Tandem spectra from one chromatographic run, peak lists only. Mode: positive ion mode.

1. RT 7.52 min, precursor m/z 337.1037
288.0661 0.160
319.2646 0.097
334.1626 0.049
337.1037 1.000

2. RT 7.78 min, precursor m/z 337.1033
89.0569 0.106
109.0980 0.080
138.1287 0.054
139.1440 0.069
193.0449 0.057
222.1423 0.049
227.8387 0.040
239.2075 0.066
250.2604 0.069
258.1025 0.046
277.1087 0.060
277.3043 0.060
292.1493 0.051
318.3286 0.063
335.1803 0.080
335.2044 0.069
335.3042 0.103
337.1049 1.000

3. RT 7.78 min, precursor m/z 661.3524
109.0980 0.036
135.1120 0.042
159.0737 0.041
239.0781 0.038
270.2299 0.034
270.2954 0.042
277.1750 0.036
309.1855 0.043
380.0468 0.036
409.2626 0.036
411.8209 0.034
466.2537 0.037
497.3785 0.034
541.3488 0.055
541.4059 0.150
574.3190 0.037
582.3979 0.084
661.3564 1.000

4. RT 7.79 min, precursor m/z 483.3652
89.0569 0.112
96.0859 0.104
109.1022 0.119
123.0686 0.101
125.0949 0.219
127.1583 0.130
171.1013 0.108
189.1205 0.133
195.1257 0.209
225.1383 0.104
227.1215 0.176
239.2475 0.108
282.1405 0.126
405.3607 0.133
464.4150 0.162
481.3697 0.349
481.5465 0.144
483.3676 1.000

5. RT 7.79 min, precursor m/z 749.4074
125.0940 0.033
149.0978 0.035
195.1174 0.036
243.1228 0.032
251.1212 0.033
283.2723 0.046
333.1940 0.033
337.1112 0.032
372.2334 0.032
399.2128 0.036
405.2197 0.034
425.3147 0.039
629.3702 0.033
629.4580 0.120
630.4501 0.107
647.4695 0.062
648.4780 0.047
749.4075 1.000

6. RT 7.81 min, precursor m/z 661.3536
133.0871 0.095
135.0842 0.047
185.1284 0.051
276.2176 0.047
309.1714 0.047
331.2266 0.067
341.3018 0.050
345.2017 0.047
431.3610 0.050
541.4069 0.115
541.4490 0.058
542.4135 0.075
581.4006 0.066
581.4828 0.061
582.4404 0.056
658.5378 0.048
659.2125 0.061
661.3563 1.000

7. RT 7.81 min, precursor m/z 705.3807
89.0569 0.028
147.0669 0.029
239.0872 0.048
265.0853 0.028
265.8966 0.026
267.1613 0.033
283.1147 0.030
309.1214 0.031
309.2800 0.027
337.1059 0.026
375.2054 0.033
394.9626 0.028
450.2631 0.029
585.4308 0.177
586.4340 0.053
604.4506 0.034
625.4810 0.060
705.3829 1.000

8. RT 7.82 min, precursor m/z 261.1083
99.1315 0.124
144.1137 0.144
153.1395 0.131
160.0875 0.163
173.1332 0.124
205.1405 0.039
207.1334 0.209
208.1378 0.091
209.1532 0.216
213.0972 0.118
217.1308 0.150
225.1233 0.078
242.0929 0.163
261.1087 1.000

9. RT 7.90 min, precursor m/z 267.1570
115.0749 0.228
151.1156 0.243
189.9420 0.096
236.1864 0.198
249.1465 0.154
267.1552 1.000

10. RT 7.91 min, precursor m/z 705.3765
138.1030 0.067
148.1316 0.082
155.0853 0.099
184.0758 0.072
227.1329 0.079
239.0875 0.060
359.1978 0.089
365.1366 0.087
366.1457 0.062
436.3472 0.079
517.3206 0.062
547.2421 0.070
585.4338 0.094
586.4333 0.091
687.4630 0.065
702.4407 0.070
703.4229 0.067
705.3845 1.000

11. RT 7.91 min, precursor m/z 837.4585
187.1500 0.109
227.0909 0.121
265.1407 0.121
276.1516 0.117
287.1401 0.187
296.1764 0.140
379.1701 0.156
390.9677 0.109
395.2083 0.121
395.3231 0.128
440.2747 0.125
479.3047 0.105
717.5075 0.315
735.5237 0.187
736.5315 0.202
737.5192 0.132
818.4404 0.113
837.4602 1.000

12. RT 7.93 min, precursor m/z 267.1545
126.0175 0.169
209.1124 0.100
215.1482 0.125
226.2777 0.175
227.9133 0.038
267.1582 1.000

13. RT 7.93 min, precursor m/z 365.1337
107.0893 0.356
119.0868 0.212
147.1076 0.254
205.0003 0.271
215.1804 0.271
221.2462 0.246
223.1640 0.246
244.1106 0.203
255.2050 0.178
283.0604 0.271
329.8247 0.254
330.1249 0.144
330.3348 0.144
348.2342 0.195
360.3110 0.136
360.7421 0.136
363.1745 0.186
365.1338 1.000

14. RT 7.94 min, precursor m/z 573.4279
125.0558 0.065
235.0943 0.075
256.2017 0.065
261.1079 0.085
262.0263 0.062
298.1701 0.083
299.1268 0.067
337.1051 0.191
337.2624 0.065
367.3154 0.109
528.9980 0.075
535.3516 0.075
557.0017 0.075
568.3437 0.078
570.4012 0.065
570.4754 0.083
571.4196 0.088
573.4285 1.000

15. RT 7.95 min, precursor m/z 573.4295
89.0585 0.084
125.0313 0.100
141.0340 0.086
144.1086 0.119
174.8823 0.081
203.1027 0.065
217.1390 0.073
261.1110 0.084
328.2531 0.076
337.1013 0.135
385.1251 0.086
445.2640 0.078
519.4408 0.068
536.9791 0.076
565.8394 0.078
570.3962 0.116
571.2416 0.092
573.4335 1.000

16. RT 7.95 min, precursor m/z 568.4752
126.1382 0.258
133.0853 0.192
181.0188 0.245
292.2505 0.212
310.3342 0.199
312.3300 0.192
315.2826 0.179
318.2175 0.185
337.2695 0.166
357.3458 0.179
371.2532 0.212
452.0427 0.166
466.3856 0.192
529.9830 0.185
551.4462 0.364
553.4553 0.252
566.3701 0.185
568.4789 1.000

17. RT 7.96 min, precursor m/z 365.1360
131.9885 0.152
133.1039 0.193
134.1019 0.251
145.1072 0.187
151.0760 0.135
157.1109 0.193
159.1173 0.164
163.0767 0.158
173.1327 0.117
191.1509 0.234
195.0222 0.129
201.1548 0.135
249.2620 0.164
254.1751 0.170
265.2663 0.140
284.8153 0.181
301.2936 0.105
365.1340 1.000

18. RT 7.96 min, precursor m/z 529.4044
123.1169 0.049
221.1484 0.061
237.0678 0.047
239.1575 0.055
240.1656 0.051
271.2318 0.057
283.1608 0.051
285.2322 0.061
290.0791 0.057
332.0634 0.053
355.2595 0.059
510.4308 0.049
513.3405 0.049
514.4375 0.076
525.1800 0.061
527.3538 0.070
527.4095 0.059
529.4028 1.000

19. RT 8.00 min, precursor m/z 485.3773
113.1264 0.070
123.1240 0.092
157.1208 0.049
203.0497 0.049
210.1195 0.060
211.1339 0.072
263.2473 0.043
302.9877 0.043
325.0261 0.055
328.2979 0.049
363.2936 0.043
406.1428 0.051
436.1729 0.062
452.2437 0.068
453.3624 0.060
469.4289 0.045
483.3693 0.072
485.3824 1.000

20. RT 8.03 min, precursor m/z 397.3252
97.0624 0.115
141.0059 0.065
166.1200 0.138
196.1255 0.073
233.0777 0.088
238.2258 0.103
256.2436 0.042
281.9362 0.073
336.0425 0.065
352.8396 0.088
361.1892 0.073
381.2821 0.077
390.2155 0.057
392.4847 0.073
397.3259 1.000

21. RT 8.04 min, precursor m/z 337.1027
204.2426 0.014
207.1101 0.061
226.9253 0.072
290.1744 0.041
292.3019 0.027
309.0063 0.045
319.1920 0.034
319.2917 0.045
328.7913 0.043
335.1812 0.088
337.1042 1.000

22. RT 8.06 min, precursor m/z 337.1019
174.9858 0.047
212.1596 0.067
215.1286 0.054
274.2292 0.106
293.2843 0.041
295.0775 0.070
335.1786 0.161
335.2297 0.041
337.1060 1.000

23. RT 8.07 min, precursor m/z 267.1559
145.1030 0.138
184.0870 0.079
190.1344 0.054
202.8795 0.103
207.2169 0.118
231.1106 0.133
267.1556 1.000

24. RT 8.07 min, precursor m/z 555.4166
101.0604 0.147
104.9531 0.141
147.1010 0.136
170.2059 0.168
215.9356 0.158
223.1292 0.136
233.0782 0.130
241.1491 0.163
268.1718 0.152
268.9780 0.147
271.2790 0.168
286.2704 0.136
303.1576 0.136
414.2864 0.179
421.2549 0.168
505.3158 0.158
514.2321 0.190
555.4240 1.000

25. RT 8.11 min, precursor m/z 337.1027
95.0870 0.093
100.0756 0.093
170.9990 0.082
279.3010 0.016
317.2919 0.077
319.2993 0.085
335.1891 0.047
337.1043 1.000

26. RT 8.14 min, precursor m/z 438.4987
165.1720 0.197
173.1596 0.104
176.1494 0.166
186.2304 0.130
199.1496 0.161
217.2045 0.114
231.9727 0.155
233.0507 0.109
233.1389 0.124
233.1815 0.109
237.1086 0.098
239.1523 0.124
303.2233 0.098
401.3409 0.119
404.7151 0.223
419.3277 0.109
436.3474 0.114
438.5041 1.000

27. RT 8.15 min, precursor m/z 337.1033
208.2041 0.086
221.1493 0.091
237.1178 0.082
259.8173 0.146
268.2924 0.105
320.1935 0.095
335.1868 0.118
337.1037 1.000

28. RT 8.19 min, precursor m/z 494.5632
103.0498 0.110
109.0958 0.163
117.0895 0.128
175.0696 0.128
183.1016 0.174
184.0730 0.174
213.1057 0.122
223.1315 0.116
242.2786 0.134
265.1435 0.151
267.1513 0.099
409.1454 0.145
413.3333 0.151
436.3299 0.110
475.1318 0.151
492.3713 0.099
492.4023 0.169
494.5645 1.000

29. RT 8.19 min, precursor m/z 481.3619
115.9587 0.500
160.9604 0.725
199.1435 0.950
200.1368 0.675
207.1074 0.500
325.1797 0.650
327.1110 0.525
398.3414 0.650
399.3318 0.575
403.3253 0.625
446.3707 0.550
459.2574 1.000
460.3719 0.525
463.3476 0.750
465.4064 0.550
478.3775 0.475
479.2995 0.550
479.3805 0.475

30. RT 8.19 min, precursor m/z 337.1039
151.0958 0.108
184.1703 0.123
203.1797 0.142
219.8772 0.108
246.0095 0.059
317.2490 0.098
335.1449 0.167
335.1850 0.103
335.2434 0.113
337.1029 1.000

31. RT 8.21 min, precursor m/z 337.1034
151.0957 0.045
197.1307 0.126
286.8560 0.061
321.2054 0.074
332.3615 0.032
335.1810 0.074
335.1863 0.071
335.4000 0.039
337.1030 1.000

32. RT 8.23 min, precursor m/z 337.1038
214.9586 0.088
261.1570 0.081
294.3279 0.085
298.3006 0.136
299.3063 0.121
319.1779 0.081
319.2348 0.066
335.1808 0.085
335.3417 0.048
337.1037 1.000

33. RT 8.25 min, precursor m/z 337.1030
135.1095 0.157
168.0506 0.098
243.2312 0.093
249.1022 0.108
261.0734 0.093
298.2668 0.074
298.3085 0.196
300.1028 0.044
321.2057 0.064
335.1792 0.270
335.2216 0.157
337.1044 1.000

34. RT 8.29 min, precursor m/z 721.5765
95.0848 0.222
115.0767 0.438
145.1220 1.000
145.1552 0.203
175.1299 0.353
187.0949 0.216
289.2365 0.216
290.2412 0.412
336.7249 0.209
362.2907 0.229
369.2262 0.203
389.2336 0.216
401.2316 0.216
447.2896 0.248
566.3702 0.209
621.4149 0.203
680.4660 0.209
681.6874 0.229

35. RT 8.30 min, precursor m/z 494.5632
183.1040 0.116
185.0223 0.080
203.1794 0.088
221.1277 0.080
251.1237 0.137
265.1787 0.129
277.0880 0.120
308.0860 0.092
352.8052 0.096
363.1668 0.100
397.3239 0.092
474.7795 0.080
477.2866 0.141
478.4838 0.108
491.3635 0.092
492.5392 0.088
492.5738 0.084
494.5593 1.000

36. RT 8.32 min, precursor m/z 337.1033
125.1342 0.113
152.1113 0.170
179.1088 0.113
185.0446 0.091
217.0841 0.087
230.9879 0.052
295.8921 0.109
298.9005 0.048
299.3104 0.117
321.2384 0.109
335.3170 0.091
337.1038 1.000

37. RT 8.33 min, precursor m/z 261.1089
129.0518 0.113
161.0971 0.094
207.1392 0.098
244.1300 0.091
245.1142 0.113
261.1078 1.000

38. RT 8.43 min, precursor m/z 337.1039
97.1036 0.082
131.0001 0.049
170.1510 0.116
177.1672 0.105
178.1610 0.094
191.1817 0.131
201.0452 0.097
241.8420 0.094
282.2776 0.079
292.2275 0.075
303.3097 0.082
304.2990 0.082
317.9378 0.052
319.2780 0.060
321.3174 0.090
334.2089 0.060
335.1980 0.097
337.1050 1.000

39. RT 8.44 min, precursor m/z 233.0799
148.0806 0.141
169.9510 0.215
190.0983 0.149
193.1058 0.240
215.1224 0.190
233.0772 1.000

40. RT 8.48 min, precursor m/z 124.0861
105.9488 0.068
124.0871 1.000

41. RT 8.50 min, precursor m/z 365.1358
113.0586 0.250
135.0287 0.274
177.1287 0.194
243.1012 0.226
257.2524 0.210
363.1264 0.129
363.2023 0.161
363.2593 0.089
365.1382 1.000

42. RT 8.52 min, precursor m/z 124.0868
123.0688 0.071
123.0931 0.124
123.8455 0.082
123.9652 0.073
124.0162 0.062
124.0863 1.000
124.1249 0.034

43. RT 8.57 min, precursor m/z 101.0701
96.8623 0.156
101.0709 1.000

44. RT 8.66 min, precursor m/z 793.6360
117.0873 0.221
145.0989 0.139
145.1213 1.000
168.1100 0.121
184.0730 0.118
203.1599 0.107
217.1799 0.118
283.1480 0.146
288.9682 0.104
289.2390 0.157
290.2441 0.161
291.2230 0.157
320.3390 0.100
363.2966 0.136
365.7833 0.111
420.2327 0.107
439.3094 0.100
632.3759 0.114

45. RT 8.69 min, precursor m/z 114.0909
79.0573 0.189
114.0914 1.000

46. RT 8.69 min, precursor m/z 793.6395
87.0405 0.132
96.0683 0.168
101.0982 0.136
127.0842 0.136
145.1016 0.200
145.1212 1.000
146.1219 0.155
197.1142 0.136
223.0930 0.159
289.2370 0.245
433.3540 0.146
463.2868 0.186
506.4078 0.136
552.3408 0.150
600.3652 0.168
632.9323 0.136
774.8367 0.136
790.5498 0.218

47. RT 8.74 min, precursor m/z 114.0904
96.0449 0.230
114.0912 1.000

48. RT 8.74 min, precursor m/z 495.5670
203.1006 0.147
217.1193 0.140
261.1124 0.147
297.1540 0.172
321.1384 0.140
326.2296 0.185
363.1073 0.153
399.2807 0.115
423.3827 0.115
443.2885 0.134
479.6797 0.076
489.6626 0.064
493.2652 0.115
495.5676 1.000

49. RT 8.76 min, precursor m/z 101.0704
101.0691 1.000

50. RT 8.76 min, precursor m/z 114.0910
114.0242 0.153
114.0909 1.000
114.3690 0.042

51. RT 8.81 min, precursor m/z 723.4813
327.0785 0.162
383.1433 0.440
384.1440 0.181
439.2034 0.787
441.2285 0.167
495.2616 0.565
495.3733 0.148
496.2672 0.648
551.3298 0.426
573.0083 0.144
607.3903 0.343
608.3934 0.231
663.4511 1.000
664.3831 0.144
664.4620 0.736
665.4545 0.204
685.4343 0.468
721.5197 0.148

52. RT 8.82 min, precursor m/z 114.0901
114.0915 1.000

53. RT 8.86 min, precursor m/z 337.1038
165.1283 0.085
219.8627 0.130
294.8959 0.074
295.1251 0.100
319.2746 0.044
319.8833 0.085
335.1819 0.081
335.2111 0.070
337.1052 1.000

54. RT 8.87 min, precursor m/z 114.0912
113.6395 0.112
114.0775 0.310
114.0931 1.000

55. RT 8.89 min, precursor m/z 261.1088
148.0736 0.188
167.1153 0.181
207.1395 0.188
239.8737 0.072
261.1078 1.000

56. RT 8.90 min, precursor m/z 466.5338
125.0831 0.153
157.1184 0.229
194.1204 0.153
219.1019 0.208
231.0851 0.236
267.1261 0.097
267.1619 0.174
268.3024 0.132
279.1817 0.118
333.9439 0.125
344.9731 0.139
411.7166 0.160
422.3881 0.118
449.3771 0.160
450.7248 0.146
451.4777 0.153
464.4030 0.174
466.5358 1.000

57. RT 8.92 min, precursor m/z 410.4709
115.1135 0.192
212.9055 0.106
253.1135 0.156
265.1440 0.156
292.1630 0.184
395.1133 0.092
408.3206 0.213
410.4747 1.000

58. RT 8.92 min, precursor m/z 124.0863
123.0863 0.103
124.0337 0.053
124.0875 1.000
124.1226 0.037

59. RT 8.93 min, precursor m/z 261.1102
189.1249 0.070
238.8781 0.080
243.1477 0.094
261.1086 1.000

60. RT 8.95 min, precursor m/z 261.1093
137.0986 0.082
174.1149 0.062
179.9788 0.085
221.1168 0.098
225.1476 0.105
227.1599 0.085
228.1728 0.072
253.9096 0.056
255.9032 0.065
261.1095 1.000

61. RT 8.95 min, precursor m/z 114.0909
97.5419 0.142
114.0915 1.000

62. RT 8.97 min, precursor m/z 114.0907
114.0920 1.000
114.1963 0.076

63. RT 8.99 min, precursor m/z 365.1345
101.0521 0.113
117.0895 0.113
213.1174 0.070
243.0977 0.094
275.1591 0.129
297.1193 0.133
299.2479 0.109
318.1862 0.062
343.1805 0.074
347.3175 0.055
349.3618 0.094
350.2035 0.082
350.2520 0.133
363.0727 0.078
363.1752 0.230
363.2183 0.086
365.1369 1.000

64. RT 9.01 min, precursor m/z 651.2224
101.0982 0.141
115.1112 0.157
161.1171 0.141
173.1540 0.130
206.9986 0.151
227.0156 0.162
284.2415 0.141
305.1505 0.238
309.1642 0.195
333.2192 0.146
337.1046 1.000
338.1096 0.238
340.1290 0.130
350.2743 0.146
351.2068 0.205
361.2422 0.162
579.3983 0.151
648.2140 0.178

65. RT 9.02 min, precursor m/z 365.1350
87.0554 0.107
98.9809 0.074
101.0562 0.104
113.1326 0.119
131.0753 0.104
175.0066 0.096
175.0567 0.074
180.9952 0.093
232.0574 0.107
243.0948 0.085
328.2397 0.074
347.3154 0.156
347.9676 0.078
348.3206 0.093
349.1894 0.089
350.0399 0.096
363.2229 0.093
365.1336 1.000

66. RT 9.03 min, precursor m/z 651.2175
101.0943 0.193
115.1112 0.159
117.0936 0.165
147.1032 0.188
157.1231 0.216
173.1516 0.182
201.0424 0.142
207.0962 0.176
207.1449 0.193
335.1844 0.159
337.1037 1.000
361.9886 0.148
379.2747 0.170
396.3848 0.159
405.2398 0.148
493.5171 0.182
547.3444 0.222
648.4529 0.170

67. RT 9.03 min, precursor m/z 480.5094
190.9093 0.079
228.2266 0.054
232.1333 0.056
249.1433 0.065
252.1543 0.056
256.2611 0.071
267.8585 0.056
268.1690 0.096
281.1379 0.088
284.3022 0.107
286.2969 0.056
306.8542 0.079
313.3314 0.065
317.1749 0.104
334.0307 0.085
465.3382 0.059
475.2323 0.059
480.5112 1.000

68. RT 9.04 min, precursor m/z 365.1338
151.0938 0.104
185.9589 0.090
197.0783 0.093
243.0922 0.063
279.6978 0.022
281.0549 0.112
310.1709 0.045
363.0775 0.071
363.1306 0.075
363.1913 0.116
363.2293 0.179
365.1377 1.000

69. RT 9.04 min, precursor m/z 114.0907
113.0735 0.152
114.0925 1.000
114.3328 0.071

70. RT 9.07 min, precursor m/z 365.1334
101.0944 0.250
139.1466 0.129
141.1624 0.189
195.0232 0.167
243.0890 0.083
319.1362 0.144
363.2178 0.136
365.1343 1.000

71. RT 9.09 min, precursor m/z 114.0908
93.5012 0.189
114.0899 1.000

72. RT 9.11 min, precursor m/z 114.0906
105.7029 0.039
114.0908 1.000

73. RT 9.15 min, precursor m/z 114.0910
114.0911 1.000

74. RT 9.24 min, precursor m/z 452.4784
85.0599 0.074
107.0604 0.086
137.1399 0.111
200.1954 0.074
200.2349 0.049
228.2288 0.107
229.2347 0.049
279.0138 0.082
302.8302 0.082
309.2018 0.082
326.3470 0.062
351.0900 0.099
435.0485 0.049
437.4276 0.123
450.4052 0.058
452.4811 1.000

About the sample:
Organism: Homo sapiens
Acquired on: maXis
Time: Week 12
Material: skin swab, lower back
Method: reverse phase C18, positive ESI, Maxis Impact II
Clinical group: healthy
Data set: Lululemon clothes study
Keywords: clothes, beauty
Repository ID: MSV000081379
